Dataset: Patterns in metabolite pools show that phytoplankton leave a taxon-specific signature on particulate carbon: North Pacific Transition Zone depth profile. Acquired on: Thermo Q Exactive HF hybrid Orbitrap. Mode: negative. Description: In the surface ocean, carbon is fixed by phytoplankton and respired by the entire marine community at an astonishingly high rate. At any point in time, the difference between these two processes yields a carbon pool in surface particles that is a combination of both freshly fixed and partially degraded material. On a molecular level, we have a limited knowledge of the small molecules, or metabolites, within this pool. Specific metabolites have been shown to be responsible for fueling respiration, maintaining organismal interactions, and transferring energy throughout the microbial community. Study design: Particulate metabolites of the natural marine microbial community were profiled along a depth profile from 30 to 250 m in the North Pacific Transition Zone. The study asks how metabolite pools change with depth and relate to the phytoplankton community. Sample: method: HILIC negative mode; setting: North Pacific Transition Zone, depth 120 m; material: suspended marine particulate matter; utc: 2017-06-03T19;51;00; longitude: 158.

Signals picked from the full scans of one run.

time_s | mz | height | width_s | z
43 | 187.061 | 1.0e5 | 7 | -
44 | 61.027 | 3.3e5 | 8 | -
45 | 76.969 | 2.0e5 | 23 | -
46 | 102.055 | 1.4e5 | 5 | -
46 | 99.019 | 1.3e5 | 12 | -
46 | 60.948 | 3.8e5 | 62 | -
46 | 82.029 | 1.9e5 | 13 | -
49 | 160.911 | 1.1e5 | 6 | -
51 | 355.099 | 1.0e5 | 6 | -
52 | 132.056 | 2.5e5 | 12 | -
52 | 227.599 | 2.4e5 | 12 | -
52 | 117.091 | 1.4e5 | 29 | -
53 | 214.833 | 1.5e5 | 26 | -
54 | 61.009 | 1.7e5 | 25 | -
56 | 95.979 | 1.5e5 | 27 | -
58 | 171.066 | 1.4e5 | 17 | -
59 | 61.018 | 3.0e5 | 8 | -
60 | 61.004 | 2.4e5 | 25 | -
60 | 60.978 | 1.7e5 | 9 | -
61 | 60.957 | 3.6e5 | 37 | -
61 | 112.985 | 1.1e5 | 6 | -
61 | 160.911 | 9.1e4 | 5 | -
63 | 184.007 | 1.2e5 | 23 | -
63 | 138.019 | 1.1e5 | 12 | -
64 | 227.594 | 2.1e5 | 17 | -
64 | 99.925 | 1.2e5 | 7 | -
65 | 61.027 | 3.3e5 | 16 | -
66 | 60.957 | 3.1e5 | 9 | -
66 | 226.054 | 1.8e5 | 29 | -
66 | 158.911 | 1.4e5 | 34 | -
66 | 167.053 | 1.3e5 | 10 | -
67 | 107.035 | 4.8e5 | 5 | -
67 | 91.029 | 1.8e5 | 19 | -
67 | 99.019 | 1.1e5 | 11 | -
68 | 60.974 | 1.9e5 | 62 | -
69 | 61.009 | 2.0e5 | 10 | -
69 | 213.073 | 1.2e5 | 12 | -
70 | 104.042 | 9.3e4 | 7 | -
71 | 82.029 | 1.8e5 | 21 | -
72 | 238.109 | 2.0e5 | 81 | -
74 | 227.588 | 2.3e5 | 39 | -
77 | 88.003 | 1.6e5 | 20 | -
77 | 102.055 | 1.1e5 | 9 | -
78 | 61.004 | 2.3e5 | 11 | -
78 | 105.935 | 1.5e5 | 53 | -
79 | 61.009 | 2.4e5 | 11 | -
81 | 60.976 | 1.9e5 | 10 | -
81 | 89.023 | 1.4e5 | 12 | -
82 | 72.008 | 1.2e5 | 13 | -
82 | 250.037 | 9.7e4 | 10 | -
84 | 82.960 | 1.6e5 | 11 | -
85 | 72.992 | 1.2e5 | 12 | -
86 | 91.029 | 2.1e5 | 26 | -
86 | 124.051 | 1.7e5 | 38 | -
87 | 60.980 | 1.8e5 | 16 | -
87 | 61.010 | 1.6e5 | 6 | -
87 | 311.169 | 2.3e5 | 5 | -
87 | 123.055 | 1.7e5 | 38 | -
87 | 158.008 | 1.1e5 | 15 | -
87 | 151.039 | 1.1e5 | 9 | -
88 | 297.154 | 3.2e5 | 5 | -
88 | 130.930 | 1.2e5 | 30 | -
88 | 107.049 | 1.0e5 | 7 | -
88 | 184.007 | 9.6e4 | 9 | -
88 | 111.019 | 8.8e4 | 13 | -
90 | 338.910 | 1.3e5 | 8 | -
90 | 115.003 | 1.3e5 | 16 | -
90 | 78.918 | 1.0e5 | 5 | -
91 | 377.143 | 3.1e5 | 35 | -
91 | 169.098 | 2.7e5 | 65 | -
91 | 101.023 | 1.6e5 | 39 | -
92 | 144.964 | 3.4e5 | 4 | -
92 | 80.916 | 1.5e5 | 42 | -
92 | 165.040 | 1.3e5 | 9 | -
92 | 302.034 | 9.9e4 | 10 | -
93 | 227.202 | 1.9e5 | 16 | -
93 | 95.979 | 1.7e5 | 66 | -
93 | 105.935 | 1.3e5 | 15 | -
93 | 250.037 | 1.2e5 | 15 | -
94 | 60.957 | 3.8e5 | 17 | -
94 | 160.911 | 9.7e4 | 15 | -
95 | 293.177 | 3.0e5 | 7 | -
95 | 199.170 | 2.3e5 | 6 | -
95 | 61.998 | 2.2e5 | 10 | -
95 | 114.019 | 8.8e4 | 10 | -
96 | 289.145 | 2.1e5 | 5 | -
96 | 338.239 | 1.2e5 | 7 | -
98 | 61.003 | 4.4e5 | 9 | -
98 | 72.992 | 1.3e5 | 11 | -
98 | 247.134 | 3.6e5 | 5 | -
98 | 401.089 | 2.4e5 | 5 | -
98 | 81.045 | 1.6e5 | 16 | -
98 | 60.975 | 1.6e5 | 11 | -
98 | 158.911 | 1.3e5 | 9 | -
99 | 115.003 | 1.4e5 | 17 | -
99 | 61.006 | 1.4e5 | 7 | -
100 | 263.129 | 2.1e5 | 5 | -
100 | 233.118 | 2.1e5 | 4 | -
100 | 60.979 | 1.9e5 | 6 | -
100 | 82.960 | 1.3e5 | 10 | -
100 | 88.003 | 1.2e5 | 23 | -
100 | 173.045 | 7.7e4 | 11 | -
101 | 382.266 | 1.5e5 | 5 | -
101 | 92.024 | 1.3e5 | 5 | -
101 | 370.229 | 1.2e5 | 8 | -
101 | 117.928 | 9.5e4 | 4 | -
102 | 372.245 | 3.5e5 | 7 | -
102 | 209.095 | 2.3e5 | 4 | -
103 | 354.234 | 2.2e5 | 12 | -
103 | 116.906 | 9.5e4 | 19 | -
104 | 173.118 | 2.7e5 | 5 | -
104 | 61.009 | 2.0e5 | 8 | -
104 | 171.066 | 1.2e5 | 11 | -
105 | 221.118 | 2.8e5 | 5 | -
105 | 89.023 | 1.5e5 | 18 | -
105 | 213.073 | 1.3e5 | 37 | -
106 | 221.082 | 2.6e5 | 5 | -
106 | 165.040 | 2.0e5 | 5 | -
106 | 212.835 | 1.9e5 | 12 | -
106 | 214.833 | 1.8e5 | 63 | -
107 | 61.027 | 3.5e5 | 43 | -
107 | 210.059 | 1.5e5 | 31 | -
107 | 154.087 | 1.4e5 | 70 | -
108 | 226.054 | 1.4e5 | 35 | -
108 | 356.250 | 4.2e5 | 8 | -
108 | 207.103 | 3.1e5 | 6 | -
108 | 156.060 | 2.0e5 | 4 | -
108 | 138.019 | 8.9e4 | 9 | -
110 | 184.007 | 1.1e5 | 9 | -
111 | 61.010 | 1.7e5 | 32 | -
111 | 346.872 | 1.6e5 | 14 | -
112 | 227.581 | 2.2e5 | 30 | -
112 | 117.928 | 1.2e5 | 16 | -
114 | 109.040 | 3.7e5 | 8 | -
114 | 61.027 | 3.1e5 | 11 | -
114 | 132.056 | 2.6e5 | 8 | -
115 | 158.008 | 1.4e5 | 59 | -
115 | 79.956 | 1.2e5 | 7 | -
115 | 169.050 | 9.3e4 | 4 | -
116 | 152.017 | 3.7e5 | 5 | -
116 | 185.118 | 1.9e5 | 14 | -
117 | 163.076 | 2.9e5 | 8 | -
118 | 336.328 | 1.2e5 | 9 | -
118 | 117.091 | 1.3e5 | 11 | -
119 | 60.974 | 1.9e5 | 71 | -
120 | 111.019 | 9.6e4 | 14 | -
121 | 112.985 | 3.2e5 | 6 | -
121 | 130.930 | 1.2e5 | 26 | -
122 | 184.007 | 1.4e5 | 13 | -
123 | 206.047 | 2.1e5 | 10 | -
124 | 61.009 | 2.0e5 | 10 | -
124 | 80.916 | 1.4e5 | 36 | -
125 | 61.006 | 1.8e5 | 12 | -
125 | 562.875 | 1.1e5 | 14 | -
126 | 284.268 | 2.0e5 | 40 | -
127 | 116.906 | 2.9e5 | 5 | -
127 | 118.903 | 2.3e5 | 9 | -
127 | 88.003 | 1.3e5 | 24 | -
127 | 72.992 | 1.2e5 | 23 | -
128 | 227.202 | 1.3e5 | 18 | -
128 | 104.042 | 1.1e5 | 25 | -
128 | 187.061 | 9.2e4 | 13 | -
128 | 61.003 | 2.5e5 | 15 | -
128 | 181.086 | 2.1e5 | 7 | -
128 | 158.911 | 1.2e5 | 8 | -
128 | 187.134 | 9.7e4 | 5 | -
129 | 154.087 | 1.8e5 | 13 | -
129 | 89.023 | 1.4e5 | 30 | -
129 | 199.007 | 1.4e5 | 4 | -
129 | 160.911 | 1.3e5 | 31 | -
130 | 132.056 | 2.2e5 | 9 | -
130 | 137.024 | 1.5e5 | 5 | -
130 | 123.055 | 1.5e5 | 27 | -
131 | 137.940 | 1.3e5 | 14 | -
131 | 110.035 | 1.0e5 | 6 | -
132 | 183.102 | 2.6e5 | 6 | -
132 | 149.060 | 1.3e5 | 4 | -
132 | 348.870 | 1.3e5 | 9 | -
133 | 199.097 | 4.4e5 | 12 | -
133 | 213.073 | 1.3e5 | 30 | -
133 | 302.036 | 1.0e5 | 5 | -
134 | 60.957 | 3.3e5 | 14 | -
134 | 205.867 | 2.7e5 | 120 | -
134 | 171.012 | 2.2e5 | 4 | -
136 | 74.990 | 4.2e5 | 5 | -
136 | 92.021 | 3.9e5 | 4 | -
136 | 117.018 | 1.5e5 | 26 | -
136 | 99.044 | 1.4e5 | 17 | -
136 | 167.053 | 1.2e5 | 10 | -
137 | 227.578 | 2.2e5 | 23 | -
137 | 107.049 | 1.2e5 | 9 | -
137 | 117.091 | 7.2e4 | 7 | -
138 | 61.002 | 2.8e5 | 6 | -
138 | 131.071 | 2.7e5 | 4 | -
138 | 60.974 | 2.2e5 | 21 | -
138 | 247.081 | 2.2e5 | 4 | -
138 | 428.837 | 2.1e5 | 32 | -
138 | 100.039 | 1.1e5 | 24 | -
138 | 100.960 | 4.8e5 | 3 | -
138 | 143.071 | 4.1e5 | 4 | -
138 | 173.118 | 3.0e5 | 4 | -
138 | 139.006 | 2.9e5 | 5 | -
138 | 135.044 | 2.3e5 | 4 | -
138 | 169.087 | 1.8e5 | 5 | -
138 | 171.066 | 1.7e5 | 25 | -
138 | 125.060 | 1.5e5 | 13 | -
139 | 157.050 | 1.9e5 | 10 | -
140 | 101.035 | 2.8e5 | 6 | -
140 | 227.573 | 2.3e5 | 29 | -
140 | 159.102 | 1.5e5 | 6 | -
141 | 90.970 | 1.5e5 | 29 | -
142 | 209.045 | 3.3e5 | 5 | -
142 | 60.978 | 1.6e5 | 15 | -
142 | 117.018 | 1.4e5 | 87 | -
144 | 107.035 | 4.6e5 | 6 | -
144 | 132.056 | 2.8e5 | 5 | -
144 | 91.029 | 2.0e5 | 14 | -
144 | 81.045 | 1.4e5 | 27 | -
146 | 61.002 | 5.0e5 | 6 | -
146 | 170.996 | 4.0e5 | 121 | -
148 | 102.055 | 1.2e5 | 5 | -
148 | 187.061 | 1.2e5 | 7 | -
149 | 60.957 | 2.7e5 | 13 | -
150 | 249.970 | 1.7e5 | 151 | -
151 | 129.055 | 1.8e5 | 31 | -
151 | 88.003 | 1.1e5 | 8 | -
151 | 293.176 | 8.7e4 | 11 | -
152 | 226.054 | 1.1e5 | 19 | -
152 | 115.003 | 8.6e4 | 19 | -
153 | 72.992 | 1.3e5 | 24 | -
154 | 61.009 | 2.1e5 | 52 | -
155 | 89.023 | 1.2e5 | 13 | -
156 | 143.034 | 1.9e5 | 55 | -
157 | 91.029 | 2.4e5 | 14 | -
157 | 199.170 | 9.2e4 | 7 | -
158 | 132.056 | 3.0e5 | 11 | -
158 | 61.005 | 2.2e5 | 28 | -
158 | 60.974 | 1.9e5 | 25 | -
158 | 61.998 | 2.3e5 | 5 | -
158 | 145.051 | 1.5e5 | 6 | -
160 | 125.899 | 2.1e5 | 37 | -
160 | 348.870 | 1.2e5 | 17 | -
160 | 171.066 | 9.8e4 | 13 | -
164 | 61.006 | 1.7e5 | 9 | -
164 | 89.023 | 1.3e5 | 15 | -
164 | 167.053 | 1.2e5 | 15 | -
166 | 88.003 | 1.4e5 | 31 | -
167 | 158.911 | 1.1e5 | 14 | -
167 | 143.071 | 8.6e4 | 6 | -
168 | 76.969 | 1.5e5 | 41 | -
168 | 61.004 | 1.7e5 | 9 | -
168 | 199.097 | 9.0e4 | 8 | -
169 | 158.008 | 1.2e5 | 13 | -
169 | 80.916 | 1.2e5 | 26 | -
170 | 560.877 | 2.8e5 | 56 | -
170 | 61.037 | 1.5e5 | 15 | -
170 | 249.971 | 1.3e5 | 27 | -
171 | 130.930 | 2.6e5 | 7 | -
171 | 227.573 | 2.1e5 | 13 | -
172 | 132.056 | 1.9e5 | 5 | -
172 | 81.045 | 1.6e5 | 37 | -
173 | 164.035 | 9.4e4 | 8 | -
174 | 80.011 | 1.2e5 | 6 | -
175 | 100.039 | 1.4e5 | 7 | -
175 | 151.039 | 8.8e4 | 7 | -
176 | 346.872 | 1.8e5 | 12 | -
177 | 121.029 | 4.2e5 | 45 | -
177 | 348.870 | 1.3e5 | 9 | -
178 | 238.128 | 1.1e5 | 6 | -
178 | 562.875 | 1.3e5 | 15 | -
178 | 226.054 | 1.3e5 | 12 | -
178 | 143.071 | 1.1e5 | 13 | -
180 | 96.959 | 4.9e5 | 12 | -
180 | 157.086 | 1.1e5 | 6 | -
181 | 125.035 | 1.5e5 | 30 | -
181 | 104.042 | 1.4e5 | 19 | -
181 | 72.992 | 1.3e5 | 13 | -
182 | 171.102 | 1.4e5 | 15 | -
182 | 101.023 | 1.3e5 | 28 | -
182 | 134.035 | 1.3e5 | 5 | -
182 | 114.019 | 1.1e5 | 8 | -
183 | 91.029 | 2.7e5 | 11 | -
183 | 82.029 | 2.4e5 | 17 | -
183 | 65.997 | 1.8e5 | 7 | -
183 | 123.055 | 1.7e5 | 38 | -
185 | 98.966 | 1.2e5 | 33 | -
186 | 61.010 | 1.4e5 | 14 | -
187 | 209.046 | 1.7e5 | 16 | -
187 | 216.830 | 7.8e4 | 6 | -
188 | 60.975 | 2.0e5 | 13 | -
188 | 61.008 | 1.6e5 | 7 | -
188 | 562.875 | 1.1e5 | 24 | -
188 | 302.036 | 7.9e4 | 8 | -
189 | 61.010 | 1.5e5 | 10 | -
190 | 118.903 | 7.2e4 | 10 | -
191 | 158.911 | 1.4e5 | 30 | -
191 | 199.170 | 9.6e4 | 11 | -
192 | 104.042 | 1.0e5 | 6 | -
195 | 60.979 | 1.9e5 | 24 | -
195 | 89.023 | 1.3e5 | 27 | -
196 | 125.899 | 2.5e5 | 17 | -
196 | 157.050 | 1.4e5 | 47 | -
196 | 110.035 | 1.2e5 | 11 | -
196 | 421.170 | 1.1e5 | 5 | -
199 | 346.873 | 1.8e5 | 27 | -
199 | 61.005 | 1.5e5 | 6 | -
199 | 96.976 | 7.4e4 | 9 | -
200 | 92.024 | 1.8e5 | 6 | -
200 | 111.055 | 1.2e5 | 5 | -
201 | 196.866 | 1.3e5 | 7 | -
201 | 132.929 | 1.2e5 | 6 | -
201 | 91.039 | 1.0e5 | 12 | -
202 | 428.838 | 4.1e5 | 12 | -
202 | 212.835 | 2.3e5 | 23 | -
203 | 426.839 | 4.5e5 | 15 | -
203 | 105.935 | 1.9e5 | 36 | -
203 | 207.865 | 1.4e5 | 12 | -
204 | 214.833 | 2.7e5 | 17 | -
204 | 348.870 | 1.7e5 | 9 | -
205 | 196.910 | 4.6e5 | 11 | -
205 | 130.930 | 2.1e5 | 8 | -
205 | 126.904 | 1.5e5 | 7 | -
205 | 95.979 | 1.2e5 | 23 | -
206 | 421.169 | 1.5e5 | 8 | -
206 | 158.008 | 1.3e5 | 36 | -
206 | 160.911 | 1.1e5 | 45 | -
207 | 132.056 | 2.1e5 | 26 | -
208 | 61.009 | 1.7e5 | 7 | -
208 | 117.928 | 8.4e4 | 11 | -
209 | 138.019 | 1.0e5 | 8 | -
209 | 213.073 | 1.2e5 | 14 | -
209 | 114.019 | 8.2e4 | 15 | -
212 | 227.571 | 2.1e5 | 9 | -
213 | 61.027 | 2.8e5 | 9 | -
213 | 226.054 | 8.8e4 | 7 | -
214 | 82.040 | 3.5e5 | 5 | -
214 | 82.029 | 3.3e5 | 7 | -
214 | 133.991 | 1.6e5 | 13 | -
214 | 98.966 | 1.4e5 | 33 | -
216 | 171.066 | 1.4e5 | 73 | -
216 | 96.976 | 7.9e4 | 7 | -
217 | 72.992 | 1.2e5 | 5 | -
217 | 102.055 | 9.0e4 | 11 | -
218 | 129.055 | 2.2e5 | 54 | -
218 | 158.911 | 1.4e5 | 30 | -
220 | 169.069 | 4.2e5 | 7 | -
220 | 91.029 | 2.4e5 | 5 | -
220 | 80.916 | 1.3e5 | 17 | -
220 | 134.035 | 1.1e5 | 5 | -
220 | 110.035 | 8.6e4 | 5 | -
222 | 137.035 | 2.0e5 | 27 | -
222 | 238.109 | 1.9e5 | 159 | -
222 | 76.969 | 1.6e5 | 63 | -
223 | 60.957 | 3.2e5 | 5 | -
223 | 60.980 | 1.9e5 | 5 | -
223 | 89.023 | 1.4e5 | 65 | -
224 | 61.027 | 3.8e5 | 13 | -
224 | 61.018 | 3.0e5 | 12 | -
224 | 210.059 | 9.1e4 | 15 | -
225 | 61.003 | 3.3e5 | 29 | -
225 | 95.979 | 1.2e5 | 16 | -
226 | 238.128 | 1.4e5 | 30 | -
227 | 111.019 | 9.9e4 | 7 | -
229 | 60.979 | 2.1e5 | 38 | -
229 | 138.019 | 1.4e5 | 23 | -
229 | 226.054 | 1.3e5 | 14 | -
229 | 123.901 | 1.1e5 | 5 | -
231 | 381.204 | 2.7e5 | 143 | -
231 | 116.934 | 1.6e5 | 17 | -
231 | 72.992 | 1.6e5 | 5 | -
231 | 123.055 | 2.1e5 | 8 | -
231 | 82.029 | 2.0e5 | 7 | -
231 | 61.010 | 1.9e5 | 16 | -
231 | 86.024 | 1.9e5 | 20 | -
231 | 120.056 | 1.5e5 | 6 | -
231 | 88.003 | 1.3e5 | 7 | -
232 | 169.069 | 1.4e5 | 12 | -
233 | 302.036 | 8.7e4 | 6 | -
236 | 158.008 | 1.2e5 | 23 | -
236 | 117.018 | 1.1e5 | 7 | -
239 | 100.039 | 1.4e5 | 40 | -
240 | 210.059 | 1.1e5 | 7 | -
240 | 336.328 | 1.0e5 | 13 | -
242 | 199.170 | 1.1e5 | 21 | -
243 | 88.003 | 1.2e5 | 17 | -
243 | 133.065 | 7.7e4 | 11 | -
244 | 114.935 | 2.9e5 | 18 | -
244 | 110.975 | 2.4e5 | 14 | -
244 | 61.009 | 1.8e5 | 24 | -
245 | 102.055 | 1.2e5 | 18 | -
248 | 87.044 | 4.9e5 | 28 | -
248 | 227.567 | 2.5e5 | 85 | -
249 | 226.054 | 1.6e5 | 12 | -
249 | 95.979 | 1.0e5 | 10 | -
250 | 61.998 | 1.9e5 | 6 | -
250 | 61.005 | 1.6e5 | 11 | -
250 | 61.008 | 1.5e5 | 11 | -
251 | 213.073 | 1.2e5 | 30 | -
252 | 82.953 | 1.2e5 | 6 | -
252 | 101.023 | 1.0e5 | 9 | -
